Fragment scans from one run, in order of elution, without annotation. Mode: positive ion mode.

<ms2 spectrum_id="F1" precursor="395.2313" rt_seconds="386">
<x>109.0987 113.0197 158.0918 225.1534 226.1562 235.1304 241.1446 248.0186 249.1510 255.1599 278.2136 279.1896 284.1929 295.1864 317.2070 323.2315 361.2428 373.1807 377.1375 379.1098 379.2929 395.2370</x>
<relInt>28 39 28 45 60 48 43 28 49 46 34 32 28 32 70 51 34 35 43 32 100 86</relInt>
</ms2>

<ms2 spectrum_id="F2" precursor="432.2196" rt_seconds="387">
<x>226.9477</x>
<relInt>100</relInt>
</ms2>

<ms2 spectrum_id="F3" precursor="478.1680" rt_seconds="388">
<x>111.0262 145.1104 146.0590 148.1059 149.0108 151.0734 161.0274 163.0822 181.0302 197.0603 209.1339 217.1594 234.1081 253.1007 301.1693 329.2155 344.2567 386.2747 386.8382 450.2335 476.1772 476.2425</x>
<relInt>6 5 5 5 5 6 5 6 6 5 6 6 6 6 9 6 15 5 7 15 100 7</relInt>
</ms2>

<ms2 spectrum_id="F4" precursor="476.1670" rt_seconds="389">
<x>147.1218 164.1082 166.0030 179.1423 186.1406 197.0744 203.1445 203.1644 207.2099 218.0785 226.1645 302.1823 344.2589 345.2602 348.3812 362.1448 376.1745 418.0972 430.1726 451.2594 473.0411 474.3298</x>
<relInt>72 80 67 87 77 72 98 75 92 68 75 68 100 75 68 83 68 72 92 85 82 90</relInt>
</ms2>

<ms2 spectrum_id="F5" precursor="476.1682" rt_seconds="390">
<x>163.0795 188.1141 210.1191 249.1012 261.7123 263.0567 309.1901 309.6837 318.1718 322.2105 327.1345 344.2599 348.1874 373.1961 374.1926 383.8448 398.3011 426.0741 446.1486 464.3319 473.3276 474.3308</x>
<relInt>63 66 90 76 81 65 81 87 94 62 63 77 67 78 63 63 79 90 100 72 79 65</relInt>
</ms2>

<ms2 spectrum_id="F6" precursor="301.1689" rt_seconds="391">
<x>51.9384 107.0853 139.0748 157.1337 167.0995 171.0461 187.1136 195.0312 205.1119 208.1302 235.0589 237.0098 237.1630 239.1755 263.1310 273.9986 285.2226 296.1641 299.1848</x>
<relInt>100 73 72 76 73 66 58 61 81 82 57 70 67 100 66 64 52 64 78</relInt>
</ms2>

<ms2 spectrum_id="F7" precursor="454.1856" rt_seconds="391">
<x>91.0565 109.1002 111.0806 120.0575 189.1667 198.9751 199.9783 200.9729 201.9728 207.1753 215.9994 217.9971 224.2002 298.0439 300.0348 312.0594 324.0584 422.1698 423.1703 424.1680 425.1711 451.2862</x>
<relInt>4 6 4 10 5 47 9 53 9 4 9 11 4 5 4 7 4 95 43 100 27 4</relInt>
</ms2>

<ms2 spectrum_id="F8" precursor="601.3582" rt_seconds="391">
<x>167.0764 178.0942 179.1053 193.1174 195.1257 247.1283 248.1389 279.1891 280.1985 287.1701 313.1927 342.2256 343.2258 345.2041 347.1711 347.2484 361.2378 362.2383 367.1648 470.7789 478.2578 479.2202</x>
<relInt>31 30 57 86 29 42 34 72 46 33 34 50 45 32 40 32 100 41 38 31 36 31</relInt>
</ms2>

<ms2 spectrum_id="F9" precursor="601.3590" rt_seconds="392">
<x>108.0114 109.0272 175.0362 177.0458 179.1015 193.1204 211.1098 211.1363 249.1087 249.1483 255.0768 264.1325 279.1922 323.1973 342.2046 345.1713 345.2384 361.2379 362.2375 416.1005 455.1863 487.1038</x>
<relInt>21 22 22 21 28 100 23 22 32 21 19 29 64 22 40 22 21 27 26 20 23 23</relInt>
</ms2>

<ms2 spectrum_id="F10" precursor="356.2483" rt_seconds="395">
<x>99.0528 107.0834 134.9883 155.0673 161.0930 174.9890 175.1079 175.1496 187.0702 202.1158 211.0695 216.1134 232.0841 236.8843 269.1053 279.1956 280.1958 302.1266 317.1681 329.1393 331.1754 354.1740</x>
<relInt>12 15 15 12 12 18 13 12 12 19 12 17 15 14 13 100 46 15 14 12 12 14</relInt>
</ms2>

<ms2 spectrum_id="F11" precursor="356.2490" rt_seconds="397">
<x>151.1466 158.0583 229.0471 233.1496 259.0757 265.2520 272.0880 279.1028 279.1930 280.1937 303.2450 309.9502 315.1226 328.1399 329.1399 330.1584 331.1527 337.2007 339.2980 341.2184 353.2719 354.2539</x>
<relInt>7 8 7 7 7 7 8 8 100 22 7 7 7 7 11 7 7 7 12 7 9 23</relInt>
</ms2>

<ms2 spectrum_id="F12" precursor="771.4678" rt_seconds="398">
<x>97.0269 113.0627 117.0233 191.0713 258.1123 263.1447 278.2155 280.2510 356.2539 356.2898 387.2098 398.2647 399.2697 405.2711 436.2630 437.2785 438.2799 444.2843 567.1483 593.6971 597.8070 600.8329</x>
<relInt>18 19 15 15 16 19 19 16 41 16 16 100 40 17 28 55 47 18 16 21 16 20</relInt>
</ms2>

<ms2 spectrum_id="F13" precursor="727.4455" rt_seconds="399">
<x>142.9414 149.1322 197.0657 203.1045 295.1679 297.1755 308.1726 313.1664 356.2549 388.8957 396.2384 398.2658 399.2762 399.3148 425.2751 453.2743 475.2247 490.6776 535.1900 632.1468 641.3427 725.4228</x>
<relInt>19 19 18 18 18 18 19 31 29 19 19 100 22 20 20 37 18 18 18 19 27 38</relInt>
</ms2>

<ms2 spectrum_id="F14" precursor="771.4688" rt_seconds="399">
<x>155.1094 157.0514 163.1558 253.1163 293.1440 296.1642 388.1620 398.2692 399.2676 436.2663 437.1700 437.2799 438.2767 453.2815 454.2725 493.0966 513.0930 592.3979 596.4256 615.7654 768.4423 769.4197</x>
<relInt>15 14 14 17 15 16 14 100 34 15 14 60 25 31 28 14 19 18 15 14 15 17</relInt>
</ms2>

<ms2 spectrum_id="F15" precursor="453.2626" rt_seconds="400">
<x>195.0527 197.0676 198.0523 198.9744 199.0544 200.9770 229.2124 261.1850 263.1299 276.1774 278.2105 279.1931 290.2056 295.1580 301.1769 422.1662 423.1675 424.1618 435.2602 436.2678 437.2700 451.2572</x>
<relInt>5 12 7 6 6 5 4 5 5 5 6 14 6 5 5 11 5 4 100 54 7 5</relInt>
</ms2>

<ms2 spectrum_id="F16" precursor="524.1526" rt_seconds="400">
<x>111.0450 123.0126 147.0443 152.1220 183.0790 229.0858 237.0895 241.0656 269.0562 287.1534 324.1678 390.1183 392.1056 393.1028 398.2615 442.2559 483.7187 489.9811 501.8105 521.2383 521.3347 522.2495</x>
<relInt>53 46 48 51 64 44 46 46 43 47 48 51 100 43 48 45 49 47 44 49 44 91</relInt>
</ms2>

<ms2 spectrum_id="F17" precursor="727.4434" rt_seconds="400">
<x>197.0654 215.1138 224.2167 250.1452 277.0944 287.1702 301.1678 316.1656 322.8719 333.1450 356.2558 357.2693 385.1679 398.2531 405.2709 435.2579 436.2678 453.2716 454.2691 461.2706 546.6094 610.1133</x>
<relInt>17 13 11 12 11 11 17 13 12 12 21 13 13 12 11 18 15 100 25 14 12 16</relInt>
</ms2>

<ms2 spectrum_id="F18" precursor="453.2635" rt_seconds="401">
<x>175.0846 176.0886 197.0703 198.0477 208.0959 261.1786 279.1938 280.0777 280.1987 290.2105 299.1139 304.2192 334.1886 407.2239 422.1682 423.1707 425.1833 435.2600 436.2648 447.2595 450.4769 451.2294</x>
<relInt>9 7 35 7 7 20 15 8 8 15 8 8 7 7 10 13 8 100 52 7 7 16</relInt>
</ms2>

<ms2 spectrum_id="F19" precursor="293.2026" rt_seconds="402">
<x>58.0406 112.0751 113.0676 114.0879 134.0880 142.1549 151.0683 166.8707 169.9674 177.8175 179.1417 226.0085 228.1139 235.1322 244.1285 264.0521 278.2206 280.0744 289.0859 291.1607 291.1898 291.2728</x>
<relInt>71 62 83 84 69 67 64 67 72 76 67 83 100 62 95 86 100 74 71 84 91 76</relInt>
</ms2>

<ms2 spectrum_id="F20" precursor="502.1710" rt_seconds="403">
<x>66.0509 120.0585 123.1200 133.1032 147.1166 163.0653 165.1319 189.1639 246.9617 247.9664 263.9878 283.0063 302.1837 360.0399 470.1559 471.1601 472.1617</x>
<relInt>3 9 4 4 6 4 5 4 67 8 18 3 3 3 100 23 7</relInt>
</ms2>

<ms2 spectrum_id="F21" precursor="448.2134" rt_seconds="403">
<x>143.0865 204.0074 207.1321 232.1293 235.1198 259.1395 263.1341 295.1646 301.1383 301.1790 310.0410 346.9294 359.1768 370.8880 371.0037 373.1703 392.1797 399.1674 416.2791 428.3696 445.2493 446.2896</x>
<relInt>56 68 54 54 57 51 57 54 56 100 54 57 62 57 52 63 61 53 53 57 52 53</relInt>
</ms2>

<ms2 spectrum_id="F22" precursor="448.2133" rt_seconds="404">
<x>123.1140 143.1126 175.0308 189.0789 247.1384 265.1201 275.0339 280.1440 293.1266 301.1444 305.2582 309.0988 316.1618 363.6946 368.1759 377.8551 386.4460 389.2014 390.2034 401.2072 435.1021 435.2618</x>
<relInt>32 30 28 30 34 35 32 33 28 54 31 28 32 39 30 34 30 29 30 32 37 100</relInt>
</ms2>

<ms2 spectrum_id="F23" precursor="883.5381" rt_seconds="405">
<x>197.0689 280.1988 290.2126 305.2338 311.1072 377.1938 407.2286 407.9475 435.2589 436.2653 437.2619 448.2244 449.2261 450.2174 451.2378 452.2233 452.2657 453.2707 454.2726 455.2777 497.2682 685.8813</x>
<relInt>8 4 6 4 5 4 5 4 24 23 5 9 10 12 10 6 10 100 33 17 5 4</relInt>
</ms2>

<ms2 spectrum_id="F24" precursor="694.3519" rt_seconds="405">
<x>157.0886 223.1181 224.0705 231.0479 261.1843 262.1792 263.1262 281.1776 317.1399 319.1853 363.1547 387.3111 453.2701 454.2700 480.2420 482.2159 546.2414 559.1181 595.3046 596.3233 669.4055 692.3690</x>
<relInt>28 34 32 27 32 30 48 26 27 27 36 30 74 64 44 100 31 30 31 47 30 43</relInt>
</ms2>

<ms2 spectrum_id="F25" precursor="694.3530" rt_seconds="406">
<x>165.1312 189.0900 220.9326 313.1821 334.2647 340.1087 361.2356 379.2559 383.2484 399.3227 423.2747 433.7252 453.2733 480.2421 482.2149 483.2117 511.3207 587.3463 595.2990 596.2982 597.2812 606.7404</x>
<relInt>22 25 24 22 24 24 23 24 24 23 25 27 27 57 100 54 23 27 26 22 24 24</relInt>
</ms2>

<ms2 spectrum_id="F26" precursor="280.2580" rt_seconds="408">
<x>62.0737 109.1015 125.0988 131.0016 133.1035 135.1157 137.0964 142.1185 149.0220 151.0777 156.1364 157.1377 163.1102 163.1458 164.1567 176.1020 180.9767 189.1645 192.0991 203.1785 210.1051 237.0316</x>
<relInt>17 49 22 20 21 18 23 20 100 20 19 18 22 20 18 19 21 27 22 18 24 21</relInt>
</ms2>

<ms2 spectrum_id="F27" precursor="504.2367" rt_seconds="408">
<x>152.0683 215.0864 227.0633 235.0013 239.0645 246.9616 251.1204 269.1709 290.2109 302.1788 304.1819 335.2122 391.2666 421.2216 438.8060 443.1247 456.1857 470.1555 471.1461 487.0696 490.2154 494.3311</x>
<relInt>40 37 41 36 40 69 60 38 47 37 51 37 47 54 45 44 38 100 47 48 41 45</relInt>
</ms2>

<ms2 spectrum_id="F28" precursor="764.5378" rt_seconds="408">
<x>133.0645 155.0377 175.0734 191.1115 197.0671 223.1157 240.1182 303.1573 334.2725 334.3636 335.2753 405.2635 435.2613 436.2620 450.1987 451.2847 452.2698 452.3889 453.2733 454.2767 455.2820 508.8717</x>
<relInt>4 5 4 4 5 4 4 4 100 4 15 4 20 10 4 6 10 5 36 19 7 5</relInt>
</ms2>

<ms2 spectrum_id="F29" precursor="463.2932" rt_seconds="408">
<x>111.0409 156.0754 157.0441 205.0354 212.1004 215.0898 217.1243 219.1367 243.1223 253.1151 259.9256 277.0717 287.8997 312.2007 335.2741 345.0309 347.2713 402.3119 403.3705 405.1834 461.1901 461.3765</x>
<relInt>43 44 39 41 52 57 44 38 43 49 46 44 40 51 43 43 57 41 49 49 42 100</relInt>
</ms2>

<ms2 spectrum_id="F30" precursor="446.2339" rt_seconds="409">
<x>124.9942 147.1218 165.0530 175.0971 176.1522 203.1445 207.1039 215.0120 251.0499 265.1889 269.1448 282.1136 309.1382 325.1653 326.1531 333.1637 346.2443 411.1508 412.2694 444.3036 444.3813 444.7003</x>
<relInt>64 64 88 75 88 88 77 62 72 64 69 78 66 66 91 72 67 67 77 100 80 95</relInt>
</ms2>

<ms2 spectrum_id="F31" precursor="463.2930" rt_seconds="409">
<x>144.9283 170.1003 184.0960 188.0626 200.0923 201.0507 214.1257 217.0275 236.2020 239.0707 253.1057 261.2300 285.1765 378.1966 397.2845 403.3780 406.6591 410.2472 436.3039 461.2474 461.3382 461.3751</x>
<relInt>61 83 86 68 59 64 61 93 59 59 59 64 64 68 72 100 64 61 64 87 65 96</relInt>
</ms2>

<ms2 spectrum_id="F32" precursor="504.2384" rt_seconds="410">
<x>143.0820 150.0891 154.0208 155.0683 186.0863 201.0958 217.9933 239.1268 246.9619 248.1351 260.1439 274.9422 290.0516 404.6668 421.2143 443.4043 452.8675 470.1514 501.3093 502.2385 502.3778 504.2435</x>
<relInt>38 43 61 45 44 47 48 43 74 39 39 35 38 35 60 50 42 49 43 69 38 100</relInt>
</ms2>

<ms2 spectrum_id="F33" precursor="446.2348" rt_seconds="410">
<x>446.2445</x>
<relInt>100</relInt>
</ms2>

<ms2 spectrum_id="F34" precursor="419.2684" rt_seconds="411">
<x>107.0606 109.1019 123.0456 138.0976 167.0634 189.1555 191.1206 239.1252 300.1367 319.2269 320.8862 335.1057 357.1953 359.1654 360.2601 364.2529 366.2956 370.1875 373.1707 384.2853 386.2635 392.2308</x>
<relInt>78 84 87 62 65 65 71 71 65 65 68 68 63 100 94 78 69 69 65 88 63 75</relInt>
</ms2>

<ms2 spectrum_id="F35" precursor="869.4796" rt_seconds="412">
<x>446.2433 447.2470 448.2408 449.2434</x>
<relInt>100 24 31 6</relInt>
</ms2>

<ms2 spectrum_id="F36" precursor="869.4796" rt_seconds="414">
<x>446.2415 447.2462 448.2390 449.2415</x>
<relInt>100 31 38 9</relInt>
</ms2>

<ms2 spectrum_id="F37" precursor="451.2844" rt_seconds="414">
<x>448.2393 449.2413 451.2889</x>
<relInt>100 61 10</relInt>
</ms2>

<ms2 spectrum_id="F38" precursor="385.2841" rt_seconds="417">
<x>93.0574 100.0759 119.0845 133.0808 135.0812 144.1007 151.1495 164.9612 216.0730 249.0738 253.7381 281.1888 297.2588 298.1894 301.1777 304.1372 314.1737 341.1955 354.3660 368.8958 383.2291 383.2899</x>
<relInt>38 44 27 29 34 28 28 40 39 27 30 44 33 36 33 31 30 31 33 28 33 100</relInt>
</ms2>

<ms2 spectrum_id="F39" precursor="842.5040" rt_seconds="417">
<x>421.2845 422.2882 423.2888 432.2252 444.2302 445.2242 446.2430 447.2449 448.2408</x>
<relInt>100 28 4 4 15 4 48 12 11</relInt>
</ms2>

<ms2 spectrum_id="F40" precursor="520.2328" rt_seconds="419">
<x>125.0587 128.0681 151.0416 153.0737 167.0998 182.0734 195.0290 213.1365 228.0961 239.0491 242.9267 282.1503 314.0956 330.2166 364.2308 407.7032 417.2510 434.2317 446.2923 452.0248 501.2897 513.7592</x>
<relInt>44 57 65 58 48 57 52 46 100 52 45 42 45 44 52 45 42 41 43 44 54 44</relInt>
</ms2>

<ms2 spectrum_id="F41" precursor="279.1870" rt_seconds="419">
<x>135.1180 141.0276 149.0225 171.0516 177.1653 179.1418 189.1778 194.9065 198.0843 211.0986 219.1526 252.9076 256.1369 261.2238 262.2153 277.1725</x>
<relInt>37 29 100 48 34 31 28 41 36 34 39 34 40 36 37 55</relInt>
</ms2>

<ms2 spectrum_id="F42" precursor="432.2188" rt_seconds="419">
<x>98.0629 112.0731 130.0738 158.0604 159.0677 167.0715 175.0835 178.0938 182.1406 186.0916 195.0871 206.1626 228.0991 332.9057 373.0237 381.2527 382.2642 395.1263 399.1801 399.2650 400.3023 430.2922</x>
<relInt>40 51 48 66 36 44 61 39 33 33 40 36 38 36 40 69 100 38 38 70 34 42</relInt>
</ms2>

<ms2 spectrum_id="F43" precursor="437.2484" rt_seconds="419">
<x>105.0684 145.0793 169.0436 173.1326 192.0770 242.0496 253.1039 285.1202 297.1896 309.1625 313.1861 326.2429 333.1563 337.1937 365.2191 373.2236 393.1783 398.3335 417.2672 433.7714 434.2247 435.1861</x>
<relInt>63 76 64 71 90 86 66 68 78 73 100 63 81 75 63 68 63 64 63 69 83 63</relInt>
</ms2>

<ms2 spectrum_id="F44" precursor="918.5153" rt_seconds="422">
<x>163.1147 181.1264 201.1012 226.9520 245.1526 291.1504 393.2330 421.2832 422.2801 423.2975 434.2104 448.9784 477.3183 494.2950 519.3193 520.2416 521.2494 522.2454 523.2426 578.2938 597.3689 677.9558</x>
<relInt>6 6 6 5 5 6 5 47 8 6 5 6 5 5 11 100 36 31 10 6 5 6</relInt>
</ms2>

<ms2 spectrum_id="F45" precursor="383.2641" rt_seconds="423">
<x>74.8732 99.9861 121.0647 125.0676 136.0752 142.0596 150.1379 183.0639 211.0958 225.1091 227.0963 270.3103 295.1579 309.2047 313.1706 314.9604 325.2364 331.8680 351.2588 365.2620 381.1446 381.2964</x>
<relInt>37 35 40 40 37 64 42 60 39 69 40 88 35 39 48 35 63 35 35 46 50 100</relInt>
</ms2>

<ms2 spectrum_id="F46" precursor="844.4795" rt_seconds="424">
<x>213.0349 220.9329 301.1745 359.1926 386.1108 421.2796 422.2872 425.3398 426.2881 435.1945 446.2076 447.2041 447.2487 448.2048 448.2461 449.2027 461.2542 462.1823 608.3604 677.3818 781.7827 841.4119</x>
<relInt>5 5 6 5 6 63 21 5 11 6 100 18 12 28 13 8 5 6 5 5 5 6</relInt>
</ms2>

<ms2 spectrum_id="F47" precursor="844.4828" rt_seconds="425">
<x>189.0220 197.1332 232.1118 259.1402 349.9397 355.2730 418.2847 421.2848 422.2844 423.2914 426.3017 446.2084 447.2111 448.2045 449.2117 500.1945 558.8093 639.3093 711.7054 715.0918 841.4565 841.9148</x>
<relInt>5 6 4 4 4 4 6 56 19 7 11 100 31 31 10 5 5 4 5 5 5 5</relInt>
</ms2>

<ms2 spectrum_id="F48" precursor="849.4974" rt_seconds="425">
<x>255.1189 297.1075 322.1685 341.2705 355.1492 361.2403 375.2454 421.2823 422.2845 425.2703 425.3401 425.6686 426.2950 427.2962 437.4149 446.2079 447.2148 448.2048 449.2123 577.1708 582.0536 593.2812</x>
<relInt>6 5 7 5 6 7 7 35 6 5 6 7 15 10 5 100 35 53 19 6 5 6</relInt>
</ms2>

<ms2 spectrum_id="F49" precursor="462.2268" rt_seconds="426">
<x>137.0938 184.9446 204.1034 225.2550 245.0840 250.1484 262.0989 279.1875 290.1935 305.0915 331.1934 341.1841 342.1844 365.1806 367.1572 377.2212 415.2148 426.1235 436.0948 446.7080 460.2474 460.3386</x>
<relInt>53 51 49 55 55 51 52 97 60 49 56 95 70 53 52 53 86 52 50 67 95 100</relInt>
</ms2>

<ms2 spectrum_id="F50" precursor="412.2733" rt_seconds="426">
<x>119.0863 133.0849 145.0719 158.9628 160.0751 194.0790 250.1799 254.2003 277.9266 291.1300 313.1716 329.6883 342.7494 347.2633 360.1999 365.2628 380.0445 380.2185 383.2640 397.2837 410.2341 410.3997</x>
<relInt>42 48 49 36 65 42 43 42 38 46 39 51 44 38 41 100 42 41 83 66 47 38</relInt>
</ms2>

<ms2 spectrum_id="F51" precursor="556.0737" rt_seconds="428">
<x>113.0677 187.0758 193.1211 196.0892 219.1467 223.1216 255.9681 301.1730 327.0486 413.3045 421.9150 432.2017 464.7531 470.2961 491.2690 496.7590 499.7445 511.2134 534.2792 537.1031 548.7668 554.0899</x>
<relInt>9 8 9 8 9 9 8 13 7 8 8 8 7 8 9 9 8 11 13 10 10 100</relInt>
</ms2>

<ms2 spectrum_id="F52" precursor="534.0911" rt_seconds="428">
<x>189.1663 197.9685 199.9687 276.8843 277.8882 278.8841 279.8853 280.8839 293.9065 295.9098 297.9054 391.9678 435.0159 500.0784 501.0850 502.0768 503.0816 504.0765 505.0756 506.0826 532.1218 532.2935</x>
<relInt>11 22 9 25 9 41 8 33 12 12 9 8 8 64 16 100 16 58 16 9 9 8</relInt>
</ms2>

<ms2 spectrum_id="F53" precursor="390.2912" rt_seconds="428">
<x>103.0482 105.0868 135.0801 135.1045 136.0984 145.0936 152.1065 167.1126 169.0376 178.0868 179.0925 214.1285 257.3169 262.1186 263.9844 313.2847 346.8747 358.2738 359.2739 360.3250 374.3087 388.2533</x>
<relInt>9 7 50 8 8 7 10 8 6 12 6 7 7 7 8 7 8 100 40 7 6 7</relInt>
</ms2>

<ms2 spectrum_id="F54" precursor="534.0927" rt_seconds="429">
<x>197.9711 262.9442 276.8879 278.8850 279.8941 280.8824 293.9079 295.9068 301.0933 384.1028 389.9793 405.9911 460.0709 500.0812 501.0827 502.0808 503.0775 504.0728 531.3259 532.2433 532.2892 534.0857</x>
<relInt>8 7 32 54 8 31 12 20 7 8 12 9 9 55 29 100 41 58 14 7 7 9</relInt>
</ms2>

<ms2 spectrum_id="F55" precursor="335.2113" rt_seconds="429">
<x>147.0783 153.0836 163.0823 177.0885 190.1208 207.1010 217.1418 227.0993 232.1389 234.1584 246.9576 251.1571 252.9266 258.0997 268.9163 273.1823 316.1767 317.9026 318.9254 331.2881 333.2036 333.2435</x>
<relInt>60 60 66 53 62 74 56 59 63 100 56 62 63 62 90 55 55 74 60 62 56 58</relInt>
</ms2>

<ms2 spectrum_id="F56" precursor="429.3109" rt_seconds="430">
<x>109.1073 133.0484 146.0604 147.0687 158.0619 171.0400 175.0810 177.0968 189.1615 221.1312 226.9520 286.1664 317.2216 357.1916 357.2412 381.2600 382.2641 396.1524 399.2633 399.2955 414.2788 426.2859</x>
<relInt>49 55 54 60 80 48 55 55 46 63 100 63 63 71 51 80 75 54 63 69 52 56</relInt>
</ms2>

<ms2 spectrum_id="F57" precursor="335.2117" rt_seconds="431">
<x>149.0932 151.0952 156.0627 161.1004 167.1073 195.0285 218.0928 225.0938 234.1592 243.0474 251.0968 254.8799 266.1617 291.1923 292.1985 295.1535 310.6688 319.2854 325.1146 331.1743 333.2004 333.2456</x>
<relInt>46 63 47 43 52 43 48 43 73 48 51 46 50 49 44 100 48 62 45 58 48 44</relInt>
</ms2>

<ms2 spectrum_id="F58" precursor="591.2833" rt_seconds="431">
<x>107.0916 133.1010 137.0659 151.0756 155.0821 184.0687 195.1230 206.9891 244.1409 254.9085 262.1472 262.1762 287.1871 291.0451 334.1302 338.1113 394.6947 486.2083 504.2703 516.0380 541.2944 562.2480</x>
<relInt>86 79 91 100 81 81 74 74 97 83 90 78 76 85 78 76 81 100 90 81 97 79</relInt>
</ms2>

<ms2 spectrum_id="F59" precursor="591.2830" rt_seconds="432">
<x>98.0591 115.9601 181.0839 219.9785 221.1583 241.2082 359.2191 436.7721 458.1648 478.3198 481.2102 500.2211 516.0099 538.2527 544.2120 549.2755 561.2443 562.8156 565.6711 588.3561 589.3317 589.3753</x>
<relInt>45 47 44 46 48 45 49 46 50 44 54 45 59 51 60 45 44 46 48 58 100 47</relInt>
</ms2>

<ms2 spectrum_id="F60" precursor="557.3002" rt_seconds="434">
<x>128.9887 134.0950 152.9925 167.0354 182.0331 183.1169 184.0824 200.0359 223.1156 247.1077 261.1431 313.1685 399.1721 399.2636 424.8965 428.1932 478.7984 501.1738 512.2039 533.2859 542.7639 555.2860</x>
<relInt>73 73 73 73 100 82 84 84 80 80 96 95 82 87 84 98 85 80 78 73 82 87</relInt>
</ms2>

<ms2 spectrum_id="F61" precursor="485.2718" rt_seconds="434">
<x>109.1010 121.0953 141.1719 229.0719 243.1284 257.2370 288.9226 289.1708 321.1829 339.1995 355.0213 382.8867 391.2350 425.3807 441.2357 448.0431 451.2549 457.2191 464.0282 482.9448 483.0891 483.2834</x>
<relInt>9 9 12 14 10 9 10 11 12 9 11 11 9 13 11 9 9 11 16 13 11 100</relInt>
</ms2>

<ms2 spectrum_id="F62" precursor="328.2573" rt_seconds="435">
<x>105.0700 106.0716 109.0987 119.0920 122.0961 123.1179 130.0697 148.0738 162.0263 176.1081 207.1764 208.1703 218.0162 237.9144 244.1811 253.1509 272.1940 284.2935 286.2668 294.2728 321.1323 326.2422</x>
<relInt>100 23 13 16 45 12 15 19 15 12 23 13 13 13 22 13 12 12 12 27 12 12</relInt>
</ms2>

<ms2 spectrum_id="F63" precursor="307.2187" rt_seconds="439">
<x>109.0635 143.0842 155.0153 161.1283 184.1120 187.1573 190.0218 221.1458 222.8896 231.0967 243.1313 270.0792 270.9303 273.0442 287.1468 292.1635 305.1625 307.2228</x>
<relInt>5 8 5 6 7 8 6 6 6 6 8 6 8 7 6 5 13 100</relInt>
</ms2>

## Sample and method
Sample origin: Cyanobacteria
MS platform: maXis
Preparation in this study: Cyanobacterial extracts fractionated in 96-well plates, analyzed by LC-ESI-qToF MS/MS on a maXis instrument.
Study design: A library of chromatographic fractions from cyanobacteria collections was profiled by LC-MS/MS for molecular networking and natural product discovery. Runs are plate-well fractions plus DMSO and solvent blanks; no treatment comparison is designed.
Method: LC-ESI-qToF MS/MS, maXis
Title: Cyanobacteria
Accession: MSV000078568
